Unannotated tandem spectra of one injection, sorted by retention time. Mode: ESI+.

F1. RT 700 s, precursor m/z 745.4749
743.5961 | 10; 742.8156 | 10; 714.7831 | 10
709.3822 | 26; 707.4909 | 10; 519.3513 | 13
518.3513 | 67; 517.3495 | 100; 497.3163 | 23
495.3664 | 15; 495.2949 | 10; 493.2924 | 10
473.3127 | 17; 362.9188 | 11; 313.2746 | 15
311.2737 | 10; 309.2421 | 13; 299.2259 | 12
251.1628 | 32; 233.8607 | 10; 226.9531 | 14
158.9690 | 14

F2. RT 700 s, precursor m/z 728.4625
726.5184 | 7; 725.5096 | 11; 724.5133 | 12
688.4594 | 4; 687.4438 | 16; 686.4380 | 40
685.4352 | 100; 313.2656 | 3; 165.1380 | 3

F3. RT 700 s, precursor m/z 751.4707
749.5199 | 100; 748.8559 | 8; 748.5278 | 14
747.8370 | 13; 747.5308 | 24; 712.3759 | 24
711.3780 | 49; 710.3849 | 22; 709.3851 | 59
708.8309 | 9; 693.3501 | 12; 497.3055 | 23
495.2658 | 11; 494.2919 | 15; 493.2850 | 9
482.2773 | 8; 388.2168 | 9; 334.2427 | 11
315.1269 | 8; 252.1639 | 8; 158.9640 | 8
146.0583 | 11

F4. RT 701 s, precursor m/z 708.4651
706.4918 | 7; 705.5367 | 8; 704.7882 | 8
666.4602 | 7; 665.4547 | 11; 664.4552 | 48
663.4487 | 79; 653.8176 | 6; 614.4994 | 6
608.3973 | 15; 607.3941 | 21; 552.3265 | 17
551.3278 | 38; 497.2709 | 15; 496.2701 | 25
495.2658 | 100; 471.0840 | 7; 440.2136 | 12
439.2040 | 25; 384.1414 | 8; 383.1302 | 8
297.7541 | 6

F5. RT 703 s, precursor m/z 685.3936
685.4371 | 100

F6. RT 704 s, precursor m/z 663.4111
661.4520 | 25; 660.4932 | 19; 608.3963 | 31
607.3862 | 57; 595.5214 | 16; 592.4800 | 13
551.3334 | 29; 525.3812 | 14; 505.1073 | 14
497.2865 | 19; 496.2682 | 33; 495.2648 | 100
439.4110 | 14; 439.2027 | 71; 430.9165 | 13
383.1350 | 18; 303.1532 | 13; 226.9595 | 16
167.1107 | 16; 162.9002 | 13; 158.9654 | 21
137.0729 | 14

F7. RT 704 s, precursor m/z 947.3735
945.4728 | 14; 901.4032 | 25; 882.4423 | 16
879.4529 | 17; 814.4744 | 12; 813.4583 | 31
812.4715 | 49; 811.4612 | 100; 685.4283 | 15
677.4549 | 14; 583.2598 | 14; 525.3721 | 12
507.1445 | 13; 345.0222 | 15; 289.1368 | 13
283.2259 | 18; 281.1411 | 11; 279.1104 | 12
226.9539 | 18; 183.1355 | 14; 170.8230 | 12
148.9276 | 11

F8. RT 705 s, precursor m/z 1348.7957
1038.4025 | 3; 946.5908 | 3; 901.4222 | 7
823.5002 | 3; 703.5002 | 3; 702.8700 | 7
688.4459 | 6; 687.4454 | 15; 686.4400 | 48
685.4356 | 100; 608.3975 | 4; 606.5433 | 3
446.8810 | 3; 401.2095 | 3; 341.1589 | 3
226.9537 | 6; 158.9641 | 6

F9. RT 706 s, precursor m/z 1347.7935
1341.9694 | 5; 1283.0577 | 5; 1189.5209 | 5
984.7863 | 5; 916.6083 | 5; 870.8110 | 5
801.6084 | 5; 726.4683 | 5; 705.5715 | 5
688.4792 | 5; 687.4368 | 14; 686.4388 | 47
685.4356 | 100; 616.4556 | 5; 588.7851 | 6
498.9272 | 4; 498.8916 | 6; 430.9170 | 5
425.5013 | 4; 314.1847 | 5; 295.9543 | 5
226.9475 | 10

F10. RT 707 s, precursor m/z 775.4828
773.8667 | 16; 773.5458 | 20; 772.5325 | 17
770.5947 | 14; 769.2141 | 14; 711.5019 | 39
651.6515 | 15; 520.2965 | 20; 519.2951 | 19
499.3090 | 15; 498.3620 | 14; 498.3193 | 38
497.3114 | 100; 445.7915 | 15; 441.7625 | 14
383.2603 | 14; 371.1736 | 13; 362.9301 | 14
207.0302 | 16; 158.9662 | 28; 109.0793 | 16
108.0808 | 15

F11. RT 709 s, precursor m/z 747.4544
745.5311 | 51; 745.4102 | 21; 744.5409 | 48
711.3767 | 88; 710.3797 | 42; 709.3782 | 100
694.3587 | 23; 693.3423 | 39; 687.4423 | 30
685.4343 | 32; 608.8884 | 34; 522.2291 | 23
518.3681 | 23; 498.3224 | 24; 497.3721 | 22
497.3024 | 30; 497.2522 | 23; 493.3058 | 26
472.9177 | 21; 305.1729 | 42; 251.0904 | 46
149.1315 | 25

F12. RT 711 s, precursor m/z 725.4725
723.4963 | 7; 687.4409 | 16; 686.4396 | 48
685.4381 | 100

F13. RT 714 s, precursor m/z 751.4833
749.5085 | 46; 748.8332 | 14; 748.5077 | 15
747.5007 | 18; 746.7056 | 14; 728.0018 | 12
722.0897 | 12; 712.3832 | 37; 711.3762 | 45
710.3834 | 36; 709.3776 | 100; 688.4796 | 12
686.4323 | 15; 685.4480 | 11; 664.5734 | 11
653.3137 | 11; 624.5551 | 11; 514.3809 | 11
421.2866 | 11; 399.3256 | 14; 304.1585 | 10
221.0689 | 11

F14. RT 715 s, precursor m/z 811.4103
809.5241 | 15; 808.2232 | 8; 740.6367 | 9
589.4813 | 7; 586.2528 | 11; 585.2521 | 19
584.2548 | 16; 583.2489 | 75; 557.2243 | 18
556.2247 | 22; 555.2219 | 100; 540.8885 | 6
482.3086 | 7; 453.2721 | 8; 329.0302 | 11
301.2150 | 8; 277.1799 | 6; 272.9878 | 7
270.9857 | 27; 226.9487 | 9; 147.1211 | 11
146.1183 | 83

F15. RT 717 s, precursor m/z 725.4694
723.4993 | 10; 722.9689 | 3; 721.4677 | 3
708.6273 | 3; 688.4493 | 4; 687.4454 | 16
686.4413 | 63; 685.9481 | 3; 685.5468 | 6
685.4359 | 100; 605.5583 | 3; 589.5448 | 3
430.9083 | 3; 285.2432 | 3; 270.8880 | 3
263.1366 | 3; 251.1615 | 3; 226.9563 | 6

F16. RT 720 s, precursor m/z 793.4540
791.6364 | 4; 791.4942 | 7; 790.4727 | 8
789.4957 | 6; 789.4814 | 5; 757.0358 | 4
729.5718 | 3; 727.5215 | 15; 726.5172 | 50
725.5151 | 100; 685.4261 | 5; 566.4645 | 4
564.4710 | 4; 563.4670 | 9; 550.6437 | 4
497.3157 | 5; 474.3680 | 3; 469.2712 | 4
430.9089 | 4; 310.2629 | 3; 226.9525 | 5
184.0791 | 4

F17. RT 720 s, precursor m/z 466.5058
464.5211 | 100; 464.4464 | 49; 464.3857 | 53
463.3729 | 64; 449.2816 | 47; 446.2073 | 49
422.4474 | 55; 277.8698 | 62; 243.2571 | 46
242.2803 | 58; 226.9607 | 46; 158.9638 | 61

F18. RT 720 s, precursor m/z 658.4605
656.5356 | 43; 656.4732 | 90; 620.4951 | 33
619.3086 | 41; 602.4517 | 59; 601.4437 | 33
589.4987 | 35; 588.4807 | 51; 570.8658 | 43
555.4082 | 35; 549.3381 | 100; 547.3860 | 38
490.3118 | 76; 489.3114 | 78; 343.1462 | 43
321.2433 | 41; 226.0741 | 34; 207.0845 | 36
179.0695 | 33; 173.1509 | 33; 161.0605 | 64
135.0876 | 36

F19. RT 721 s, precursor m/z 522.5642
520.6874 | 60; 520.6375 | 64; 520.5452 | 87
505.4820 | 70; 480.5037 | 69; 475.0356 | 60
455.1260 | 70; 392.3603 | 61; 386.1798 | 73
324.3648 | 63; 320.8684 | 85; 299.1428 | 84
297.9804 | 60; 282.3163 | 66; 270.3178 | 100
267.8400 | 61; 226.9483 | 76; 209.1804 | 69
188.1626 | 67; 173.1613 | 73; 167.0666 | 67
147.1135 | 60

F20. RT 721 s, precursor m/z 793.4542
791.5418 | 6; 791.4798 | 9; 790.5568 | 7
790.4830 | 12; 789.4799 | 8; 729.5378 | 4
727.5225 | 6; 726.5253 | 37; 725.5182 | 100
724.4903 | 5; 723.5040 | 5; 694.5325 | 4
565.4780 | 4; 564.4639 | 6; 563.4589 | 6
520.7328 | 4; 509.5486 | 4; 389.8413 | 4
353.2584 | 6; 299.0808 | 3; 263.2380 | 4
226.9569 | 5

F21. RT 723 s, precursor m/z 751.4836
749.5461 | 17; 749.5138 | 27; 748.5283 | 32
747.8468 | 17; 737.5284 | 17; 712.3870 | 58
711.3785 | 81; 710.3817 | 64; 709.3809 | 100
696.3453 | 22; 694.0889 | 17; 693.5699 | 17
511.2993 | 16; 477.2866 | 19; 457.3677 | 16
386.2435 | 16; 363.2341 | 17; 226.9528 | 16
176.0784 | 19; 158.0246 | 18; 146.1186 | 18
94.0698 | 17

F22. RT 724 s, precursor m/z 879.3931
877.6420 | 7; 877.5728 | 10; 815.4610 | 10
814.4590 | 12; 813.4670 | 15; 812.4667 | 50
811.4612 | 100; 809.5139 | 9; 791.9172 | 7
607.4950 | 9; 584.2977 | 7; 556.2252 | 8
555.2196 | 25; 513.2361 | 7; 483.2531 | 7
451.2886 | 7; 430.9177 | 7; 359.1075 | 7
294.9346 | 7; 277.1345 | 7; 243.1180 | 7
200.9562 | 8

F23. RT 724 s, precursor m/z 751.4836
749.5186 | 52; 748.8387 | 22; 748.5379 | 31
747.8532 | 25; 712.3945 | 18; 711.3826 | 52
710.3939 | 46; 709.3824 | 100; 694.3538 | 20
689.4979 | 18; 679.5161 | 19; 527.2810 | 15
495.3035 | 23; 485.3729 | 15; 430.9158 | 24
353.0873 | 15; 270.2695 | 16; 219.0823 | 17
185.0339 | 17; 158.9868 | 17; 151.0383 | 15
146.1210 | 15

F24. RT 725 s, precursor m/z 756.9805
755.4484 | 79; 754.5631 | 100; 754.5502 | 59
753.5276 | 74; 752.5184 | 80; 736.3207 | 43
724.4501 | 40; 712.3865 | 49; 699.1130 | 39
686.4472 | 47; 618.4314 | 40; 584.3892 | 46
532.2951 | 39; 430.9116 | 67; 393.3303 | 39
320.1452 | 66; 226.9491 | 76; 153.0747 | 42
150.1268 | 42; 146.1181 | 57; 136.1258 | 41
123.1167 | 41

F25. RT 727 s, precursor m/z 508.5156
506.5195 | 33; 506.3128 | 34; 494.5036 | 33
494.0345 | 33; 470.7595 | 36; 469.3873 | 33
441.2350 | 40; 439.1489 | 40; 437.1393 | 33
433.3443 | 36; 413.2692 | 34; 372.1707 | 68
352.3500 | 35; 296.3302 | 34; 284.2952 | 82
281.1538 | 34; 267.2995 | 33; 258.7751 | 35
256.2632 | 88; 226.9576 | 100; 202.1734 | 54
158.1643 | 38

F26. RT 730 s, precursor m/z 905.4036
902.6420 | 10; 841.5006 | 15; 840.4797 | 14
839.4802 | 27; 838.4739 | 34; 837.4877 | 21
773.4196 | 15; 770.8424 | 30; 702.8716 | 15
636.8884 | 10; 634.8735 | 29; 583.2441 | 16
515.2566 | 10; 498.9074 | 11; 446.8885 | 10
430.9613 | 11; 372.2372 | 10; 362.9294 | 28
336.9146 | 10; 294.9465 | 13; 226.9532 | 100
158.9653 | 16

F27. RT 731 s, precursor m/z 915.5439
913.6979 | 38; 913.6398 | 20; 911.5786 | 22
795.6171 | 21; 790.0133 | 21; 773.6472 | 20
747.4184 | 21; 659.3594 | 100; 646.4138 | 19
566.8765 | 28; 549.2671 | 20; 430.9174 | 48
413.3182 | 19; 407.2632 | 20; 406.2798 | 29
385.1796 | 22; 362.9341 | 39; 318.7443 | 21
278.1686 | 24; 226.9532 | 32; 216.9221 | 20
158.8962 | 25

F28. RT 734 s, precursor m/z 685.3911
683.8558 | 39; 683.7413 | 28; 683.6372 | 46
683.5738 | 39; 683.5291 | 27; 682.5267 | 59
651.5872 | 35; 620.4284 | 50; 618.8106 | 29
602.5234 | 100; 590.0953 | 27; 443.2918 | 27
430.9322 | 31; 371.1746 | 28; 332.2888 | 30
317.2014 | 31; 301.2301 | 29; 294.9387 | 29
226.9599 | 60; 221.9997 | 31; 205.0881 | 27
182.9689 | 27

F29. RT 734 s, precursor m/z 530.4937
528.5537 | 31; 528.4431 | 24; 528.4087 | 35
528.2875 | 24; 497.8303 | 33; 495.8457 | 31
495.3511 | 26; 493.4527 | 25; 469.7990 | 26
464.7096 | 29; 424.4187 | 30; 402.2075 | 42
396.9957 | 26; 358.6518 | 31; 299.1921 | 24
249.1601 | 24; 242.9290 | 26; 226.9518 | 100
158.9632 | 53; 144.1168 | 25; 100.0735 | 31
56.9837 | 27

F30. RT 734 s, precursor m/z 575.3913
573.4722 | 61; 573.4228 | 83; 573.3698 | 68
572.5519 | 36; 569.0859 | 34; 531.5173 | 51
504.3526 | 42; 492.5512 | 38; 470.4505 | 33
465.3448 | 34; 464.2988 | 40; 463.3038 | 100
439.1440 | 35; 425.1201 | 40; 317.2688 | 35
294.9387 | 33; 289.0586 | 45; 243.1711 | 40
228.0903 | 35; 227.8649 | 35; 155.0640 | 46
131.0886 | 35

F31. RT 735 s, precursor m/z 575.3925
573.5006 | 61; 573.3932 | 97; 572.5464 | 86
567.7457 | 64; 532.5348 | 100; 531.5325 | 77
528.3952 | 70; 441.2392 | 58; 363.1799 | 70
353.3257 | 81; 351.1790 | 58; 334.2277 | 71
305.1379 | 71; 298.2760 | 78; 276.2564 | 58
265.8081 | 70; 254.2807 | 65; 227.2635 | 64
193.8950 | 65; 184.8873 | 80; 158.9612 | 71
128.9571 | 77

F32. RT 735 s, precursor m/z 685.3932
683.5970 | 69; 683.4680 | 81; 683.4294 | 87
682.4019 | 79; 664.4600 | 81; 640.5518 | 82
628.6197 | 66; 628.4501 | 82; 565.7320 | 67
551.2741 | 64; 474.3635 | 72; 446.3122 | 72
431.2216 | 79; 426.1901 | 61; 402.3017 | 69
383.2638 | 61; 370.0046 | 61; 362.9348 | 100
362.9144 | 64; 344.1791 | 70; 252.8799 | 67
226.9499 | 98

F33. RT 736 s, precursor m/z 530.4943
527.5455 | 34; 527.3301 | 30; 522.8458 | 34
520.7273 | 34; 498.3205 | 38; 495.8533 | 44
489.8445 | 33; 488.4140 | 34; 485.1558 | 33
456.7484 | 30; 430.9156 | 34; 413.3696 | 35
365.1694 | 33; 362.9276 | 50; 299.7931 | 34
294.9461 | 29; 289.1314 | 30; 277.1696 | 29
227.9507 | 30; 226.9518 | 100; 189.0122 | 34
158.9660 | 41

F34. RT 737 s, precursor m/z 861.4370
859.6152 | 8; 859.5375 | 8; 858.6793 | 6
857.7439 | 7; 727.5198 | 17; 726.5201 | 44
725.5135 | 100; 707.3408 | 5; 649.4768 | 5
605.4777 | 6; 527.9505 | 5; 497.3043 | 9
386.9851 | 6; 357.1737 | 7; 352.9286 | 7
351.1139 | 6; 341.2053 | 5; 324.1205 | 5
307.1989 | 5; 283.2553 | 5; 236.1023 | 5
203.1591 | 6

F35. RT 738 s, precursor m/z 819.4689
817.5145 | 8; 817.4989 | 16; 816.4963 | 12
756.5150 | 8; 753.5336 | 11; 752.5358 | 43
751.5296 | 100; 702.8545 | 8; 685.4196 | 12
580.2617 | 8; 571.4217 | 8; 517.4089 | 9
497.3063 | 16; 496.2981 | 8; 495.2988 | 13
474.9442 | 9; 326.2168 | 11; 314.2680 | 8
282.8749 | 10; 239.2537 | 9; 227.9630 | 8
226.9517 | 18

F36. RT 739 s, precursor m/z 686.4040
621.4210 | 13; 619.5421 | 15; 589.3882 | 14
581.2173 | 13; 548.1113 | 13; 506.1945 | 17
481.9409 | 13; 433.2206 | 21; 432.2111 | 42
431.2183 | 32; 430.2135 | 100; 394.2361 | 23
379.1842 | 14; 375.8354 | 12; 336.3053 | 13
276.9354 | 14; 235.1164 | 14; 227.1799 | 12
226.9530 | 23; 174.1188 | 14; 163.0398 | 13
135.0832 | 13

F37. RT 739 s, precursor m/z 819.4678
817.6531 | 5; 817.5845 | 6; 816.5514 | 4
815.5068 | 5; 779.1155 | 4; 774.5226 | 4
773.5182 | 6; 753.5397 | 15; 752.5349 | 41
751.5319 | 100; 618.4726 | 4; 534.4981 | 4
497.3099 | 12; 495.2951 | 10; 399.9426 | 4
353.2851 | 5; 299.0802 | 5; 257.1039 | 4
226.9518 | 8; 218.0845 | 4; 158.9632 | 6
136.1122 | 4

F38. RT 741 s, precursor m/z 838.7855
835.6163 | 10; 702.8654 | 38; 634.8746 | 14
603.5126 | 12; 589.8520 | 9; 583.2579 | 11
581.2988 | 9; 569.3598 | 9; 566.8936 | 42
561.5275 | 9; 525.3580 | 9; 498.9091 | 12
430.9166 | 25; 362.9305 | 22; 329.0453 | 11
299.1985 | 9; 292.1588 | 12; 270.9865 | 9
226.9538 | 100; 194.1170 | 9; 184.0792 | 9
173.0777 | 10

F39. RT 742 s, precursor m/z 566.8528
564.6160 | 16; 563.6470 | 13; 533.8264 | 11
530.5207 | 14; 519.3809 | 11; 502.9889 | 11
498.9033 | 11; 430.9143 | 42; 424.4667 | 11
405.1534 | 11; 364.0722 | 13; 362.9272 | 100
327.3506 | 11; 313.3157 | 11; 311.1823 | 11
295.9473 | 12; 294.9424 | 41; 289.2304 | 10
282.3099 | 11; 251.0826 | 10; 226.9532 | 79
158.9678 | 35

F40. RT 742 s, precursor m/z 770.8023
768.5496 | 15; 715.9060 | 12; 702.8678 | 23
634.8846 | 16; 604.5103 | 10; 595.4188 | 10
566.8916 | 22; 532.3696 | 10; 499.8960 | 10
498.9017 | 55; 472.8914 | 10; 430.9166 | 64
420.8906 | 11; 362.9300 | 50; 322.8507 | 10
294.9468 | 11; 256.1123 | 11; 255.1545 | 10
226.9524 | 100; 180.0618 | 10; 178.1148 | 9
158.9642 | 39

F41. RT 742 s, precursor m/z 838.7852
814.4208 | 6; 756.4615 | 6; 733.5274 | 7
702.8621 | 14; 634.8753 | 17; 634.2566 | 6
583.2467 | 17; 582.2360 | 11; 566.8860 | 21
556.2484 | 7; 498.8980 | 11; 430.9148 | 10
362.9289 | 10; 329.0308 | 7; 327.0231 | 7
307.1266 | 7; 270.9826 | 6; 249.1217 | 7
228.9501 | 6; 227.9556 | 10; 226.9529 | 100
158.9659 | 38

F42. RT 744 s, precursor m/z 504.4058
502.7386 | 31; 502.3415 | 100; 502.1988 | 29
501.3994 | 48; 501.3756 | 34; 499.2195 | 39
479.5272 | 37; 447.9073 | 29; 442.4484 | 34
439.3560 | 29; 439.1464 | 32; 372.1709 | 31
363.3432 | 31; 312.3311 | 66; 284.2981 | 57
256.2695 | 34; 242.2865 | 30; 184.8873 | 29
121.0695 | 28; 116.1109 | 37; 96.0800 | 31
95.0508 | 45

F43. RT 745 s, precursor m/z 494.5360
493.0016 | 30; 492.4142 | 52; 492.2971 | 26
491.4032 | 50; 461.4995 | 28; 460.8968 | 29
453.7848 | 32; 452.4971 | 43; 448.9857 | 27
433.2942 | 29; 425.1522 | 26; 424.7324 | 28
362.9332 | 40; 328.3951 | 24; 271.3231 | 31
243.2816 | 43; 240.2798 | 32; 226.9532 | 100
226.8704 | 25; 183.0999 | 27; 158.9655 | 94
121.8810 | 27

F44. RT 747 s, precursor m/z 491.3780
489.4259 | 62; 488.8349 | 40; 488.3195 | 39
471.0049 | 46; 469.9559 | 38; 420.8893 | 42
403.0198 | 39; 394.8313 | 38; 394.3411 | 46
357.1413 | 38; 356.9255 | 45; 353.0970 | 38
308.1694 | 62; 299.6967 | 40; 270.3239 | 80
267.1884 | 39; 242.2817 | 59; 226.9559 | 100
216.9273 | 44; 201.7941 | 45; 190.9379 | 47
159.9788 | 41

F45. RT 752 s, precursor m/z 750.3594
713.3374 | 5; 712.3373 | 20; 711.3364 | 45
710.3381 | 49; 709.3360 | 100; 693.3036 | 3
226.9387 | 3

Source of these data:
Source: Cyanobacteria
Mass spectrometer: maXis
Preparation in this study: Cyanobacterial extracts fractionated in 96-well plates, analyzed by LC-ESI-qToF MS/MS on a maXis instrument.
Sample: method: LC-ESI-qToF MS/MS, maXis
Study: Cyanobacteria
